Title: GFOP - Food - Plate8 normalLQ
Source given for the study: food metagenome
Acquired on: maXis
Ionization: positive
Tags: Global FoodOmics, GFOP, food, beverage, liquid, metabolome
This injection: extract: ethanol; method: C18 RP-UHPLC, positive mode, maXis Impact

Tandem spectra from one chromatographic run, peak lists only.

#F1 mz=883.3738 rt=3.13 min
296.130, 14
295.128, 100
277.118, 7
263.103, 5
260.091, 11
235.107, 16
180.102, 7

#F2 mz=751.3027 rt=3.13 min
627.185, 8
458.182, 8
457.181, 36
440.171, 8
439.173, 39
422.163, 22
421.162, 91
404.157, 6
403.149, 16
374.145, 23
373.139, 100
295.129, 25
260.096, 5
180.102, 8

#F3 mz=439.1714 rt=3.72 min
403.151, 11
385.137, 6
356.128, 9
355.128, 71
325.120, 10
323.099, 6
307.108, 5
296.107, 21
295.108, 100
217.098, 11
189.104, 12
172.073, 10
143.058, 8
134.057, 5

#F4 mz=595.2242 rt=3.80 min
595.220, 20
445.163, 16
416.131, 32
301.105, 63
284.079, 13
283.095, 18
266.065, 27
241.082, 42
238.072, 17
180.102, 40
169.050, 100
133.062, 17
120.080, 22
88.038, 16

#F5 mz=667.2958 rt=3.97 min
624.029, 3
623.028, 13
622.027, 100
540.006, 5
346.145, 10
345.141, 50

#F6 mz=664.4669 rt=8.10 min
664.469, 23
623.031, 10
622.031, 100
621.934, 4

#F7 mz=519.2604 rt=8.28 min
519.262, 100
419.235, 5
364.174, 7
363.174, 18
308.111, 5
307.112, 16
251.045, 5

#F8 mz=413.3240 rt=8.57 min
413.324, 100
411.476, 23
410.475, 47

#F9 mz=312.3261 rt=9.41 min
312.326, 100
88.077, 10

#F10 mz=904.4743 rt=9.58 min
904.471, 61
738.501, 9
623.500, 12
621.474, 7
603.532, 12
602.525, 10
601.518, 8
600.508, 7
599.500, 17
307.985, 6
306.982, 12
305.981, 100
303.988, 10
184.076, 6

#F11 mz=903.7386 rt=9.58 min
903.743, 100
624.502, 4
623.501, 7
621.495, 5
603.526, 6
602.521, 9
601.521, 16
600.508, 4
599.497, 4
502.326, 6
306.983, 13
305.980, 50
303.979, 3
284.003, 3

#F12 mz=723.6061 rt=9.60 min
723.598, 100
720.463, 8
623.498, 6
622.496, 16
600.500, 8
579.511, 6
578.511, 5
184.074, 20
120.966, 7

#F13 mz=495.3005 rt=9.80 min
495.300, 100
492.548, 1

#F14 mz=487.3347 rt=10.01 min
487.329, 7
485.391, 5
432.267, 8
431.271, 23
431.220, 4
377.216, 5
376.210, 31
375.209, 100
320.151, 11
319.147, 50
264.088, 4
263.085, 21

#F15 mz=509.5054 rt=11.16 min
509.505, 4
507.537, 4
507.322, 4
506.529, 8
310.315, 6
299.306, 17
283.286, 15
282.280, 100
281.297, 14
271.274, 18
255.252, 19
254.249, 89
253.264, 19
226.219, 7

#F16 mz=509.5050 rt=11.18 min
509.501, 9
506.533, 4
310.313, 12
300.308, 5
299.307, 14
283.284, 12
282.281, 100
281.293, 6
271.274, 20
255.251, 24
254.249, 99
253.267, 14
226.215, 11
203.022, 4

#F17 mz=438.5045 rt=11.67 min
438.505, 100

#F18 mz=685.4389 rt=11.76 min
685.438, 100
683.440, 6

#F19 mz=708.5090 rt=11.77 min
665.463, 14
664.457, 47
663.453, 93
609.394, 6
608.396, 44
607.391, 100
553.336, 8
552.329, 42
551.327, 88
496.269, 15
495.267, 67
439.210, 12

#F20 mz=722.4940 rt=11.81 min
686.439, 34
685.437, 100
665.457, 7
664.456, 28
663.452, 55
609.399, 5
608.396, 31
607.392, 73
553.336, 4
552.330, 25
551.328, 64
496.269, 20
495.267, 46
439.208, 8

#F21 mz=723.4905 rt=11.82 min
687.444, 6
686.443, 30
685.437, 100
665.464, 4
664.451, 14
663.454, 33
608.395, 26
607.390, 55
553.341, 5
552.333, 21
551.326, 57
496.271, 16
495.267, 44
439.209, 5

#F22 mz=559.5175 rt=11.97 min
559.516, 100
557.438, 10

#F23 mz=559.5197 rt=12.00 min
559.517, 100
557.440, 14

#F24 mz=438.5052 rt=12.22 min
438.505, 100

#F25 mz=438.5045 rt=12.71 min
438.503, 100
437.238, 5

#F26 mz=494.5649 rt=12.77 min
494.567, 100
492.548, 10

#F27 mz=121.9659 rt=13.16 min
107.059, 73
106.066, 36
83.060, 100
79.054, 26
62.931, 40

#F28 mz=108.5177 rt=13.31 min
106.014, 18
105.014, 6
101.948, 19
99.949, 100
97.009, 22
96.010, 16
90.947, 36
88.003, 13
87.004, 16
72.937, 22
57.937, 16
